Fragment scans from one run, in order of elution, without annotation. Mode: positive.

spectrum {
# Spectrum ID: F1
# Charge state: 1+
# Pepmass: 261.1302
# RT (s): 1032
> 90.9798 : 1
> 91.0830 : 3
> 112.9871 : 12
> 145.0273 : 2
> 181.1170 : 4
> 186.1002 : 16
> 191.9601 : 4
> 214.2156 : 9
> 222.1315 : 2
> 224.2271 : 7
> 244.7914 : 2
> 261.1288 : 100
}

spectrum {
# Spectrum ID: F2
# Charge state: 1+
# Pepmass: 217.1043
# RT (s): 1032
> 61.0088 : 15
> 80.9473 : 32
> 88.0738 : 43
> 88.9826 : 100
> 89.0220 : 7
> 97.9928 : 15
> 107.0846 : 38
> 107.1044 : 9
> 143.1643 : 42
> 156.9534 : 31
> 167.9881 : 9
> 171.0331 : 66
> 175.1740 : 18
> 217.1021 : 91
}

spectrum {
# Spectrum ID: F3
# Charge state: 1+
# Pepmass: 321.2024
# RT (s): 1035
> 80.9465 : 10
> 84.0506 : 5
> 90.9735 : 8
> 93.0276 : 9
> 93.9737 : 10
> 138.1355 : 3
> 138.1517 : 2
> 145.0116 : 11
> 145.0312 : 26
> 145.0839 : 2
> 170.9244 : 8
> 178.9675 : 8
> 189.0416 : 22
> 233.0720 : 12
> 233.1102 : 1
> 252.1292 : 13
> 252.1783 : 1
> 268.7169 : 2
> 277.0930 : 5
> 291.1541 : 12
> 295.2315 : 6
> 303.1542 : 3
> 303.1700 : 2
> 305.1675 : 7
> 321.2014 : 100
}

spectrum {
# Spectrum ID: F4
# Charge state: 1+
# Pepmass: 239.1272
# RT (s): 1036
> 81.0701 : 100
> 81.0962 : 9
> 84.9584 : 17
> 138.1242 : 38
> 139.1102 : 20
> 171.0376 : 20
> 183.1739 : 32
> 187.1476 : 49
> 187.2067 : 3
> 212.2579 : 7
> 224.2325 : 73
> 227.1795 : 10
}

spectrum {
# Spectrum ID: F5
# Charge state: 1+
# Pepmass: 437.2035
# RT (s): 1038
> 80.9459 : 13
> 83.0477 : 36
> 90.9745 : 16
> 91.0518 : 37
> 107.9652 : 35
> 116.8699 : 8
> 123.0399 : 31
> 142.9401 : 22
> 164.0574 : 20
> 167.0683 : 42
> 168.0738 : 34
> 171.0596 : 38
> 207.0976 : 14
> 223.0895 : 47
> 236.1360 : 38
> 265.0382 : 26
> 274.1168 : 22
> 294.2094 : 47
> 307.1428 : 35
> 307.1873 : 13
> 315.1431 : 13
> 318.1698 : 37
> 325.2514 : 23
> 334.2677 : 38
> 352.1435 : 10
> 375.1643 : 19
> 379.3293 : 61
> 380.2997 : 37
> 381.1440 : 19
> 398.2378 : 16
> 405.1818 : 32
> 405.2578 : 64
> 405.3032 : 100
> 407.2523 : 14
> 421.1974 : 9
> 435.1331 : 14
}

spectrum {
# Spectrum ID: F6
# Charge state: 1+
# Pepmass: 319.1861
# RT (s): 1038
> 62.9814 : 50
> 63.0114 : 4
> 82.0350 : 38
> 107.8836 : 13
> 121.0256 : 86
> 121.0546 : 12
> 125.0231 : 34
> 125.0934 : 100
> 151.9584 : 33
> 154.8363 : 26
> 185.0637 : 13
> 242.1478 : 65
> 242.1977 : 7
> 250.7882 : 13
> 281.9999 : 5
> 291.3366 : 48
> 314.0122 : 22
> 314.0362 : 7
}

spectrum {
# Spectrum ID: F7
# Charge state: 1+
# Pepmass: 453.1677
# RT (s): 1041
> 87.9786 : 7
> 93.0285 : 41
> 138.0371 : 41
> 144.1062 : 56
> 152.0786 : 100
> 182.9072 : 31
> 215.9477 : 27
> 225.1436 : 23
> 226.2205 : 19
> 244.9166 : 28
> 271.1463 : 19
> 271.2033 : 7
> 275.1240 : 64
> 285.1045 : 45
> 293.9973 : 92
> 294.0453 : 10
> 321.8150 : 9
> 329.0326 : 37
> 350.3894 : 7
> 371.0578 : 68
> 371.1094 : 7
> 381.1237 : 57
> 381.3831 : 31
> 385.2639 : 37
> 387.0635 : 35
> 395.2213 : 8
> 398.8713 : 21
> 401.6794 : 7
> 413.2515 : 9
> 421.1851 : 95
> 421.2511 : 12
> 436.0829 : 30
> 437.3882 : 37
> 453.1641 : 73
}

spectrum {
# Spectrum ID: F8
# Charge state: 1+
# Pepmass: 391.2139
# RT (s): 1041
> 83.0833 : 30
> 111.0402 : 21
> 111.0694 : 3
> 116.0705 : 23
> 173.0735 : 19
> 185.0937 : 16
> 188.8930 : 11
> 193.1164 : 20
> 200.1780 : 5
> 209.0749 : 18
> 214.1490 : 9
> 228.0394 : 8
> 235.0939 : 23
> 273.1257 : 15
> 279.0118 : 26
> 281.0061 : 9
> 293.8972 : 12
> 325.0966 : 23
> 341.2034 : 8
> 350.9885 : 3
> 359.2176 : 48
> 361.1945 : 18
> 370.6554 : 2
> 374.2677 : 24
> 391.2083 : 100
}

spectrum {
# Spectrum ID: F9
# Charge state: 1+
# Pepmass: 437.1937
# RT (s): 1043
> 82.9426 : 3
> 90.9746 : 5
> 181.0977 : 2
> 183.1839 : 1
> 216.9247 : 4
> 221.1836 : 1
> 237.1077 : 5
> 241.2548 : 3
> 258.9062 : 2
> 262.1432 : 3
> 265.1411 : 2
> 272.8582 : 6
> 288.2269 : 4
> 294.1372 : 4
> 294.2090 : 6
> 302.0807 : 2
> 303.1349 : 1
> 305.1073 : 1
> 317.2041 : 3
> 321.2524 : 1
> 334.2639 : 2
> 349.2410 : 2
> 350.2348 : 4
> 351.1702 : 1
> 365.1049 : 5
> 379.2896 : 3
> 379.3167 : 3
> 398.7285 : 1
> 407.2653 : 2
> 407.2848 : 1
> 435.0180 : 1
> 437.1927 : 100
}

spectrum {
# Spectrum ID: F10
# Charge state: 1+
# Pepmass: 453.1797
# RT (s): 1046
> 68.9277 : 8
> 80.0222 : 31
> 80.9472 : 53
> 100.0538 : 9
> 123.0389 : 26
> 143.0680 : 21
> 149.0561 : 13
> 167.0699 : 12
> 202.1071 : 13
> 209.8823 : 10
> 226.2122 : 29
> 249.1447 : 47
> 262.9192 : 21
> 264.1647 : 15
> 276.1040 : 11
> 295.1297 : 27
> 307.8890 : 6
> 312.8338 : 11
> 313.2906 : 5
> 353.0916 : 24
> 368.8716 : 30
> 370.7790 : 35
> 389.8873 : 7
> 390.3389 : 6
> 453.1822 : 100
}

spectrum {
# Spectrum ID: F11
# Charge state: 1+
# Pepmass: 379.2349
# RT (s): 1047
> 94.0362 : 72
> 95.0842 : 38
> 110.0590 : 42
> 123.0408 : 31
> 123.1157 : 24
> 124.0722 : 30
> 142.0272 : 43
> 158.9603 : 14
> 168.0390 : 28
> 170.9919 : 25
> 177.1093 : 21
> 183.1702 : 20
> 206.0259 : 14
> 213.0342 : 100
> 213.1957 : 8
> 214.0347 : 13
> 214.2273 : 28
> 224.8468 : 35
> 232.0143 : 7
> 238.2502 : 20
> 240.2357 : 34
> 245.1071 : 16
> 247.1658 : 31
> 249.1409 : 17
> 250.1795 : 49
> 250.2131 : 7
> 256.1952 : 16
> 278.2040 : 19
> 323.9140 : 13
> 329.2008 : 12
> 335.1424 : 63
> 338.2005 : 18
> 345.2900 : 7
> 347.2163 : 71
> 350.2365 : 47
}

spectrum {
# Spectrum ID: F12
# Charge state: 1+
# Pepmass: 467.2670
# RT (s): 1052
> 64.9771 : 6
> 82.9438 : 6
> 86.0056 : 3
> 90.9761 : 4
> 105.0331 : 6
> 144.0757 : 10
> 165.0509 : 5
> 166.1082 : 3
> 183.0614 : 3
> 184.0696 : 3
> 195.1009 : 1
> 218.0925 : 3
> 262.9192 : 3
> 275.1322 : 9
> 285.1070 : 4
> 293.1636 : 1
> 335.1626 : 1
> 341.1736 : 7
> 351.1332 : 2
> 400.8434 : 3
> 401.2773 : 5
> 407.2516 : 7
> 423.2080 : 4
> 424.1586 : 2
> 424.3374 : 4
> 425.0880 : 1
> 438.2209 : 5
> 440.2306 : 5
> 450.2799 : 7
> 451.2394 : 2
> 452.1867 : 3
> 452.2174 : 1
> 467.2678 : 100
}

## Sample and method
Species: Homo sapiens
Mass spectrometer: 6540 Q-TOF LC/MS
Preparation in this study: Intracellular metabolites extracted with cold acetonitrile/water and methanol:ACN:water; HSS T3 C18 reversed-phase UPLC, Agilent 6540 Q-TOF, positive mode, data-dependent MS/MS.
Time: 16 h
Material: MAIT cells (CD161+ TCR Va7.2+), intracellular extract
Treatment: IL-12/IL-18 plus anti-CD3/CD28
Study: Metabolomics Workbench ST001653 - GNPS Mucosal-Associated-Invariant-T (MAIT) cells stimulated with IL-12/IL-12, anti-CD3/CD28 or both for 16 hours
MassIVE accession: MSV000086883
